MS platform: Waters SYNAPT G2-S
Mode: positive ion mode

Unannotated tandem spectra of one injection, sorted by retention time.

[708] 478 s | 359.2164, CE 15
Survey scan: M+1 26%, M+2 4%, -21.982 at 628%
119.086=90
146.103=100
157.091=52
184.893=60
186.103=93
239.123=88
242.164=88
278.209=57
287.101=57
299.234=83

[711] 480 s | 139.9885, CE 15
101.817=39
110.552=100
115.055=78
122.079=42

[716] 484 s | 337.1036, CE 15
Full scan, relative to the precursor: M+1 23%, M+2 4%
110.099=42
157.101=59
159.117=48
168.087=45
185.133=74
197.132=59
223.145=44
227.180=89
288.188=44
321.258=100

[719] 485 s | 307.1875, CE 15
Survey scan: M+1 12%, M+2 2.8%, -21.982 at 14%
111.117=56
112.843=71
135.121=56
144.084=100
151.055=91
151.096=56
181.099=97
210.065=59
227.170=97
307.188=71

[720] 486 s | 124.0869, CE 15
124.083=100

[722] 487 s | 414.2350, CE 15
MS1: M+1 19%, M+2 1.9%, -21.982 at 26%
119.089=7
165.804=6
166.886=6
202.885=7
245.018=7
330.176=6
396.222=26
396.231=10
397.227=12
414.236=100

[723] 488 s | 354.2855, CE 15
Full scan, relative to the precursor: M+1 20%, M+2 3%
113.113=42
113.128=43
163.117=58
188.026=37
199.257=45
230.142=100
256.900=45
281.173=81
312.762=49
321.123=42

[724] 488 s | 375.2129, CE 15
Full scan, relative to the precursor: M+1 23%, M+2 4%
159.008=71
189.044=40
205.080=45
244.803=39
252.095=48
255.242=50
258.893=53
265.095=42
293.137=92
361.098=100

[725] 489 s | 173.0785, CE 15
130.066=47
132.055=100
156.042=46
157.088=43

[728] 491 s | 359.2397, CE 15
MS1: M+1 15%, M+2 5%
134.892=6
231.034=7
267.194=9
293.297=9
305.270=7
323.815=7
324.865=6
336.920=6
344.710=7
359.239=100

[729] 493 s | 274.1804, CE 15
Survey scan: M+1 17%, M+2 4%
111.057=73
118.068=100
119.086=82
124.971=45
125.870=36
134.095=41
149.089=52
176.901=41
180.081=41
233.079=77

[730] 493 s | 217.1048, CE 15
109.012=41
119.073=86
128.062=48
142.060=43
142.843=51
168.072=65
180.094=51
194.129=100

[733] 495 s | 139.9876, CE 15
100.982=100
108.867=38
111.960=48
116.954=48
119.080=42
120.022=54
120.126=86
120.990=38
124.076=58
129.916=56

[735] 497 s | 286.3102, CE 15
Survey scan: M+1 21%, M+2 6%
102.969=46
131.084=33
141.070=100
174.858=37
179.832=37
201.024=41
204.072=39
241.234=30
262.170=52
286.308=35

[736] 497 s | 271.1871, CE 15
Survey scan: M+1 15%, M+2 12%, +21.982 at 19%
119.083=52
131.070=100
157.093=98
168.078=45
169.063=43
211.055=64
213.123=71
213.130=52
215.083=69
260.020=50

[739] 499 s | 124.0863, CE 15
100.108=16
104.955=24
107.145=41
115.053=15
120.062=22
121.035=100

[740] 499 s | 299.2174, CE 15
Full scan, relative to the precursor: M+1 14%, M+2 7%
126.047=77
165.091=100
167.085=65
170.107=72
197.112=65
232.989=88
241.194=90
254.196=88
283.246=65
295.238=65

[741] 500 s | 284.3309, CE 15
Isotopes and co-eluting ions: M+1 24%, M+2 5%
106.067=94
117.043=42
139.886=52
142.125=56
144.082=69
200.863=35
202.086=40
203.069=35
208.257=46
284.330=100

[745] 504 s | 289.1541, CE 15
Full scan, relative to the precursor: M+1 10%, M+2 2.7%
106.066=74
118.050=76
127.832=67
132.840=100
137.044=78
141.073=70
144.079=74
144.834=74
192.873=83
287.003=89

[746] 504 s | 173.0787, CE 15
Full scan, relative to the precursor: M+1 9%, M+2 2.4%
101.587=61
134.059=50
135.599=100
145.810=78
165.447=72

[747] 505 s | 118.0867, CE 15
118.085=100

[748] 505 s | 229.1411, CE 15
129.064=48
131.051=48
131.085=90
136.972=94
149.983=71
158.095=90
165.997=58
173.099=57
174.101=100

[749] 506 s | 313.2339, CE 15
104.994=9
129.067=10
146.103=11
182.075=9
187.122=8
188.114=10
238.207=15
244.204=8
275.790=8
313.236=100

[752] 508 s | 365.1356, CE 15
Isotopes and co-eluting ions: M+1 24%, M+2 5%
183.887=18
185.997=14
202.051=12
247.137=12
279.763=22
308.252=14
311.916=18
349.330=17
365.132=100
365.138=79

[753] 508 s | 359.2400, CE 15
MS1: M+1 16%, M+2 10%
120.882=9
155.141=13
173.955=9
175.112=9
181.005=8
204.177=7
238.868=8
240.265=10
312.064=8
359.241=100

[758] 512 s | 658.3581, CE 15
320.837=13
365.071=14
390.792=11
420.248=21
499.927=14
550.583=17
559.003=17
613.500=14
649.115=11
658.356=100

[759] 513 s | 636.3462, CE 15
224.028=20
244.894=20
326.053=29
364.827=34
385.049=19
420.274=20
463.236=18
607.913=20
636.339=79
636.352=100

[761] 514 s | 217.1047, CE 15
111.045=35
128.066=91
132.077=39
143.075=43
164.109=100

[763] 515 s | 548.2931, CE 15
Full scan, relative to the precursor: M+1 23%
129.055=13
268.949=10
273.125=10
326.038=11
332.155=9
395.660=13
400.324=11
411.929=10
521.554=22
548.291=100

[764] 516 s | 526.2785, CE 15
261.061=29
354.818=22
366.377=27
381.153=29
401.679=30
433.301=23
438.695=24
451.489=28
507.261=26
526.278=100

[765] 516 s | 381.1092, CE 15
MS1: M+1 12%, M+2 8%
156.951=48
171.064=100
222.907=41
237.129=66
243.737=52
279.119=43
289.086=52
296.148=43
316.864=55
343.055=43

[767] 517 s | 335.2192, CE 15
122.974=50
186.928=58
206.132=64
213.050=64
214.117=100
220.929=81
268.040=78
280.987=56
284.036=67
335.222=53

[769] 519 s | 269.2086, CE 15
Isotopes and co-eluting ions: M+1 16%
122.977=65
164.012=79
168.024=69
184.075=56
215.897=100
218.862=75
238.943=63
241.837=79
249.096=62
269.207=67

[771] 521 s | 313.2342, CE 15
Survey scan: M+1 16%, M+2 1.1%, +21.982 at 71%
121.031=18
148.088=20
149.024=100
174.069=14
201.089=18
210.131=14
245.169=18
271.025=20
297.004=20
313.233=26

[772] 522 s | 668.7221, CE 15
200.861=54
235.982=53
361.831=49
362.853=56
402.798=46
404.715=68
468.664=47
487.140=51
505.668=100
668.718=54

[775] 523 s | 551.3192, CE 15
137.009=100
176.042=65
197.875=58
311.056=71
350.267=62
423.393=95
457.081=59
458.730=67
551.313=84
551.323=100

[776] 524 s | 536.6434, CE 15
128.040=9
185.890=10
405.816=14
419.226=12
448.756=12
483.812=14
520.015=12
520.093=13
524.131=10
536.643=100

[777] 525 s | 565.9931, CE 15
174.950=45
179.068=38
351.098=53
351.152=36
378.738=28
396.795=27
441.799=28
450.079=30
472.928=27
565.990=100

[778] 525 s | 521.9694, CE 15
169.082=13
184.071=12
227.128=14
228.233=15
260.196=19
304.782=13
326.843=12
400.074=20
505.253=17
521.970=100

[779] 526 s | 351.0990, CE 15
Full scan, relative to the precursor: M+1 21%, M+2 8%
122.972=100
148.087=58
192.940=67
244.120=92
267.245=67
295.214=58
312.255=79

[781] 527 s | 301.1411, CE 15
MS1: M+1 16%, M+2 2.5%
121.103=90
175.885=70
180.920=61
195.053=100
227.266=61
228.939=71
243.945=73
289.139=64
296.724=63
301.141=86

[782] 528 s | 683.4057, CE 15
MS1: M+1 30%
239.081=3
243.079=4
375.702=3
419.337=4
532.240=4
620.837=6
641.356=5
653.598=8
664.411=4
683.405=100

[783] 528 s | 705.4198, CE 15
261.104=9
300.888=9
305.316=9
341.059=9
457.252=8
503.033=8
530.600=13
668.595=8
668.873=14
705.419=100

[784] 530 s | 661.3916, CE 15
172.964=13
200.867=16
305.969=16
308.962=18
321.868=12
342.765=12
477.787=11
533.064=13
578.189=13
661.391=100

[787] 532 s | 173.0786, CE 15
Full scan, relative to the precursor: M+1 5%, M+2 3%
101.974=76
118.061=85
127.830=93
133.940=72
134.878=76
139.822=83
140.998=100
151.093=96
155.156=96
156.117=87

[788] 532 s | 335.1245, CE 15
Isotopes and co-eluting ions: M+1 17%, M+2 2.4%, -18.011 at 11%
108.009=46
165.155=25
168.051=27
213.027=21
246.294=49
252.175=64
292.231=30
296.170=22
304.675=37
335.125=100

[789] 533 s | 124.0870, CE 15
104.066=43
124.089=100

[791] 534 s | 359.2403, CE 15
148.888=16
181.094=20
184.887=22
204.091=41
247.851=22
249.002=21
292.070=28
311.144=23
316.145=16
359.243=100

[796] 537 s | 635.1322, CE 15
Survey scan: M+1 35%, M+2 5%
124.872=58
186.916=47
235.136=68
313.270=59
319.195=70
389.787=51
415.044=59
436.112=100
455.012=43
575.104=43

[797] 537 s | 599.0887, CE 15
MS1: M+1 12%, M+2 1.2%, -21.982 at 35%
140.116=65
184.889=52
200.858=67
241.059=50
260.069=100
314.097=67
337.004=56
342.887=54
402.773=52
599.096=74

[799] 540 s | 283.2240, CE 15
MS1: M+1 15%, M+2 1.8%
106.067=47
132.068=51
195.117=50
217.933=47
218.933=49
227.197=45
240.810=53
241.179=40
256.837=46
283.222=100

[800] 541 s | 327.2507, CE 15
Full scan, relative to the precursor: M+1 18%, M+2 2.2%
184.205=12
187.084=11
187.149=10
228.087=12
229.107=11
245.877=11
256.046=14
285.149=16
309.062=10
327.251=100

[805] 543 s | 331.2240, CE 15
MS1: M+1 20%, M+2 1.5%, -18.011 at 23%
105.096=23
131.957=29
200.160=24
209.943=27
234.977=25
256.182=23
268.223=23
324.692=24
328.388=33
331.224=100

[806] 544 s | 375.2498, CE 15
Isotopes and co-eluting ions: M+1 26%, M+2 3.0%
184.891=5
184.980=5
205.177=3
225.125=3
278.847=4
305.120=4
325.276=3
330.888=4
339.147=5
375.249=100

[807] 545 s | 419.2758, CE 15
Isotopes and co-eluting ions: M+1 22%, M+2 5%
146.981=9
214.949=6
249.055=6
264.160=10
275.750=7
293.132=6
312.124=8
321.907=6
322.154=6
419.275=100

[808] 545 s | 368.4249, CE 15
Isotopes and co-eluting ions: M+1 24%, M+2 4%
170.195=2
173.128=5
184.889=7
254.140=3
293.859=5
299.202=3
325.253=10
331.149=2
355.138=4
368.424=100

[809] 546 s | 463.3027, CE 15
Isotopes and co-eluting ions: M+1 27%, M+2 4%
123.944=15
156.039=9
172.122=19
242.915=12
283.885=16
289.041=10
336.214=12
365.190=29
447.330=17
463.302=100

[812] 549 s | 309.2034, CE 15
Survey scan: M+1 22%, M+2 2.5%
142.942=42
153.818=31
156.024=20
184.890=100
205.148=22
210.131=23
220.087=29
222.103=18
251.152=23
254.140=22

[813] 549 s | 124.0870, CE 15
124.086=100

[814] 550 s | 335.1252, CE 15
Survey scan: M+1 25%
109.102=100
149.071=65
157.102=74
170.098=74
189.116=90
237.112=58
242.208=87
293.336=65
307.278=77
310.112=84
